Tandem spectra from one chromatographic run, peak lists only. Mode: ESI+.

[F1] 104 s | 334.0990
105.0345,0.209 149.0604,1.000 150.0623,0.118 215.0250,0.046

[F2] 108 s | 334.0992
105.0346,0.237 149.0608,1.000 150.0668,0.102 215.0265,0.045

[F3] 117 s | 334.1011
105.0333,0.366 149.0607,1.000 150.0629,0.105 215.0241,0.041

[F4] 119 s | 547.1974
233.0809,0.150 337.1088,1.000 338.1124,0.231

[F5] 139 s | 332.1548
105.0341,0.228 137.0603,0.072 149.0617,1.000 150.0652,0.114

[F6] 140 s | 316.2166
102.0918,0.109 105.0342,0.437 123.1184,0.046 149.0612,1.000 150.0647,0.114 259.1183,0.055

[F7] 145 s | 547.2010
233.0816,0.124 337.1095,1.000 338.1121,0.226

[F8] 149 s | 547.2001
233.0808,0.154 337.1098,1.000 338.1118,0.179 339.1159,0.041

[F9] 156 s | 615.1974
301.0787,0.118 337.1103,1.000 338.1142,0.202

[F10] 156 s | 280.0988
92.0501,0.304 108.0452,0.606 109.0487,0.053 110.0604,0.058 122.0719,0.090 124.0881,1.000 125.0908,0.086 156.0135,0.482 186.0356,0.143 204.0471,0.621 205.0487,0.057 213.1166,0.200 214.1182,0.040

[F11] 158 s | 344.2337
89.0603,0.221 105.0342,1.000 106.0370,0.089 133.0872,0.229 163.0771,0.771 164.0811,0.062 177.1154,0.091 215.0244,0.055 328.2199,0.087

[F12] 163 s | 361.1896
105.0343,0.156 163.0762,0.233 164.0820,0.043 303.1477,1.000 361.1890,0.538

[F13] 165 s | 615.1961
301.0764,0.161 337.1095,1.000 338.1133,0.178 339.1158,0.040

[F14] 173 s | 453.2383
233.0824,0.033 435.2284,0.798 436.2332,0.091 451.2221,0.226 453.2390,1.000

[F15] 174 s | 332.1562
105.0348,0.259 116.1083,0.192 149.0619,1.000 150.0659,0.095

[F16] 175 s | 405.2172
149.0621,0.102 167.0749,0.045 233.0826,0.050 347.1743,1.000 348.1745,0.187 405.2160,0.436

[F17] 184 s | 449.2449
105.0361,0.042 207.1035,0.047 217.0787,0.045 233.0806,0.067 235.0891,0.062 265.1436,0.049 267.1648,0.137 391.2016,1.000 392.2088,0.205 393.2180,0.054 449.2428,0.695

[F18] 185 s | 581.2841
207.1004,0.081 265.1456,0.496 266.1508,0.112 267.1617,0.801 268.1634,0.143 337.1111,1.000 338.1138,0.234 365.1436,0.077

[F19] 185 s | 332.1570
105.0357,0.145 149.0629,1.000 150.0656,0.122

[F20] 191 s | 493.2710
103.0399,0.047 127.0414,0.031 181.0526,0.033 185.0841,0.124 233.0832,0.070 243.0612,0.036 247.0981,0.035 249.0718,0.053 249.1149,0.048 251.1299,0.066 263.1326,0.046 265.1445,0.073 267.1622,0.361 268.1671,0.051 281.1420,0.150 282.1449,0.037 283.1539,0.043 285.0725,0.038 334.1020,0.033 337.1354,0.032 407.0655,0.032 435.2290,0.706 436.2316,0.152 493.2722,1.000

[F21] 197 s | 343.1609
105.0356,0.725 140.0484,0.158 153.0582,0.049 155.0731,0.052 163.0781,0.757 164.0835,0.080 171.0727,0.060 181.0534,1.000 182.0553,0.102 249.1232,0.045 259.0938,0.047 341.2020,0.086

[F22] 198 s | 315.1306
105.0349,0.345 149.0629,1.000 150.0665,0.115

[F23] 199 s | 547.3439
89.0614,0.110 133.0891,0.193 177.1159,0.075 233.0827,0.153 267.1620,0.063 319.1130,0.052 337.1120,1.000 338.1172,0.207

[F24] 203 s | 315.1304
105.0353,0.328 149.0627,1.000 150.0668,0.108

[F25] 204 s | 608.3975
89.0611,0.096 133.0885,0.218 177.1166,0.131 267.1630,1.000 268.1645,0.156 365.1437,0.165 591.3709,0.075

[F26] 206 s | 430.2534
99.0461,0.041 115.0404,0.114 123.1194,0.216 159.0690,0.309 216.1278,1.000 217.1312,0.145 242.1436,0.067 301.1407,0.076 430.2511,0.097

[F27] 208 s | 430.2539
99.0466,0.066 102.0926,0.069 115.0381,0.135 123.1185,0.211 149.0624,0.049 159.0688,0.297 176.0992,0.042 216.1281,1.000 217.0824,0.042 217.1328,0.143 223.1393,0.059 233.0838,0.067 242.1431,0.088 247.0917,0.049 301.1384,0.116 430.2512,0.147

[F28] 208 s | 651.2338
89.0607,0.060 133.0876,0.149 177.1159,0.061 337.1124,1.000 338.1147,0.196 635.3973,0.054

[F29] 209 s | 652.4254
89.0617,0.044 133.0881,0.090 337.1125,1.000 338.1161,0.183

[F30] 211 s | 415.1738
209.0535,0.051 227.0652,0.278 245.0759,0.824 246.0795,0.072 263.0866,1.000 264.0890,0.085 281.0978,0.067 415.1733,0.088

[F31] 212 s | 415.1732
209.0526,0.092 227.0644,0.315 245.0751,0.926 246.0796,0.072 263.0865,1.000 264.0905,0.102 281.0982,0.071 415.1757,0.076

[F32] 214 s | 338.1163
105.0362,0.252 147.0691,0.256 245.0815,0.198 267.1613,0.341 338.1171,1.000

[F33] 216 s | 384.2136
89.0610,0.136 149.0630,0.073 161.0670,0.090 174.0771,0.083 177.1194,0.074 245.0783,0.090 251.0858,0.109 263.0850,0.124 359.1923,0.063 381.2026,0.081 381.7106,0.271 382.2112,0.162 384.2125,1.000

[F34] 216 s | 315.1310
105.0357,0.407 107.0510,0.671 133.0673,0.187 145.0686,0.047 147.0840,0.076 149.0629,1.000 150.0654,0.089 187.1154,0.053 245.0751,0.041

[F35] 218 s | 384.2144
107.0508,0.180 149.0610,0.134 165.0589,0.140 207.0892,0.134 381.2021,0.299 381.7079,0.239 384.2125,1.000

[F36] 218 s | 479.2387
107.0509,1.000 108.0532,0.060 121.0663,0.048 133.0672,0.277 134.0712,0.062 145.0673,0.060 147.0819,0.154 161.1007,0.108 187.1174,0.263 233.0885,0.063 263.0902,0.042 267.1302,0.066 267.1634,0.170 281.1594,0.135

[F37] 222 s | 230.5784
77.0396,0.050 95.0507,0.099 105.0364,0.772 106.0393,0.062 149.0635,0.396 150.0682,0.050 160.9953,0.146 163.0316,0.061 179.0069,0.353 197.0177,0.677 198.0198,0.053 215.0289,1.000 216.0320,0.110

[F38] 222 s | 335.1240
105.0359,0.663 106.0392,0.060 145.0210,0.069 149.0633,0.161 160.9956,0.078 163.0324,0.171 179.0068,0.188 181.0437,0.122 197.0178,0.340 207.0598,0.131 215.0289,0.552 216.0324,0.045 225.0703,0.079 230.0765,1.000 231.0777,0.043 249.0506,0.059 267.0616,0.326 285.0724,0.470 286.0764,0.056

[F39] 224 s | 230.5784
77.0402,0.055 95.0512,0.095 105.0362,0.849 106.0399,0.082 149.0629,0.386 150.0677,0.054 160.9957,0.137 163.0325,0.065 179.0065,0.361 181.0439,0.051 197.0179,0.710 198.0222,0.057 215.0288,1.000 216.0321,0.100

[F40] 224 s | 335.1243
105.0357,0.771 106.0392,0.066 145.0215,0.076 149.0635,0.191 160.9958,0.085 163.0324,0.202 179.0069,0.197 181.0435,0.148 197.0179,0.376 207.0603,0.146 215.0288,0.641 216.0333,0.054 225.0710,0.101 230.0766,1.000 231.0790,0.042 233.0398,0.049 249.0505,0.065 267.0619,0.349 268.0660,0.042 285.0725,0.538 286.0771,0.068

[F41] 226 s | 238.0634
77.0409,0.112 95.0510,0.117 105.0354,1.000 106.0404,0.068 148.9891,0.072 149.0644,0.333 150.0654,0.051 150.9878,0.644 151.9911,0.058 163.0301,0.058 169.0005,0.258 179.0057,0.125 195.0115,0.070 197.0162,0.095 212.9893,0.238 215.0286,0.202 230.9988,0.126

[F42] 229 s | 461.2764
89.0598,0.056 133.0894,0.108 177.1167,0.045 233.0856,0.246 249.1535,0.058 251.1688,1.000 252.1719,0.088

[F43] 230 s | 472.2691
89.0624,0.086 133.0876,0.074 144.0805,0.025 149.0650,0.053 177.1163,0.029 197.0177,0.026 207.0598,0.019 215.0283,0.042 233.0855,0.233 234.0868,0.038 240.1192,0.019 247.0959,0.027 251.0860,0.025 261.1158,0.243 262.1230,0.046 263.1332,0.043 265.1478,0.081 267.0580,0.019 267.1330,0.020 267.1660,0.022 277.1005,0.030 283.0357,0.025 285.0699,0.025 447.2466,0.020 469.2605,0.320 469.7601,0.209 470.2617,0.042 472.2699,1.000

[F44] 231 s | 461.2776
89.0635,0.094 102.0688,0.048 105.0353,0.060 133.0870,0.116 144.0793,0.048 177.1168,0.093 215.0289,0.067 233.0482,0.050 233.0835,1.000 234.0881,0.161 239.0085,0.043 249.1520,0.297 250.1560,0.055 251.1691,0.750 252.1713,0.070 285.0733,0.108

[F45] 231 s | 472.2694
89.0595,0.116 102.0695,0.036 105.0326,0.040 124.0811,0.061 133.0871,0.107 144.0791,0.040 149.0639,0.081 177.1169,0.063 215.0274,0.085 221.1412,0.038 233.0477,0.045 233.0850,0.356 249.1528,0.035 251.0886,0.051 261.1186,0.317 262.1246,0.049 263.0978,0.084 263.1325,0.076 265.1480,0.106 267.0573,0.078 267.1674,0.053 283.0332,0.075 285.0744,0.084 469.1752,0.053 469.2626,0.293 469.7598,0.140 470.2636,0.062 472.2694,1.000

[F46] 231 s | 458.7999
133.0871,0.086 149.0636,0.068 177.1141,0.040 215.0334,0.058 233.0844,1.000 234.0902,0.122 247.0891,0.060 249.1541,0.316 250.1554,0.047 251.1268,0.041 251.1695,0.315 252.1737,0.044 285.0710,0.051

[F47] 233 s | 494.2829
89.0601,0.037 105.0312,0.014 133.0706,0.018 133.0898,0.062 144.0816,0.016 149.0644,0.018 163.0320,0.014 177.1150,0.042 179.0071,0.015 197.0184,0.037 215.0309,0.087 221.1419,0.020 233.0852,0.018 251.0870,0.014 251.1679,0.044 265.1461,0.023 267.0613,0.109 267.1636,0.029 285.0448,0.029 285.0736,0.157 286.0743,0.028 301.1033,0.039 303.0414,0.072 305.0368,0.014 491.2723,0.202 491.7747,0.100 492.2714,0.029 494.2833,1.000

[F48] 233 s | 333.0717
105.0359,0.276 149.0635,1.000 150.0668,0.111 163.0330,0.041 179.0054,0.043 197.0188,0.054 215.0263,0.082 331.2178,0.079

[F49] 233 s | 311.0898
92.0514,0.197 105.0366,0.050 108.0466,0.321 141.0563,0.050 149.0641,0.108 154.0651,0.089 155.0732,0.068 156.0153,0.405 156.0806,1.000 157.0829,0.064 173.0628,0.076 218.0281,0.059 230.0866,0.050 245.1103,0.110 311.0895,0.161

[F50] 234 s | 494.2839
87.0463,0.050 89.0610,0.170 90.0660,0.035 102.0702,0.087 124.0856,0.086 133.0885,0.241 163.0308,0.030 177.1176,0.115 179.0074,0.046 197.0177,0.101 215.0301,0.198 233.0847,0.074 267.0629,0.197 267.1638,0.047 268.0680,0.048 277.1063,0.041 283.0612,0.033 283.1282,0.030 283.1646,0.038 285.0382,0.034 285.0744,0.245 286.0802,0.038 303.0367,0.144 311.0869,0.036 491.2729,0.153 491.7756,0.104 492.2823,0.041 494.2835,1.000

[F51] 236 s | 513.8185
89.0607,0.440 102.0721,0.258 124.0842,0.430 133.0894,0.937 144.0825,0.365 149.0656,0.178 166.0921,0.157 177.1161,0.360 211.1761,0.227 215.0298,0.169 221.1471,0.254 233.0829,0.526 240.1210,0.184 267.0667,0.146 277.1127,0.227 283.0524,0.208 285.0722,0.333 301.1076,0.161 303.1280,0.275 305.1438,1.000 306.1547,0.144 309.1736,0.150 337.1088,0.197 511.2948,0.151

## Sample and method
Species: Homo sapiens
Instrument: maXis
Preparation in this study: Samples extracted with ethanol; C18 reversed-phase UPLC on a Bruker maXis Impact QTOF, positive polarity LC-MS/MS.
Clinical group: healthy late preterm infant
Method: C18 RP-UPLC maXis Impact positive mode
Material: skin swab
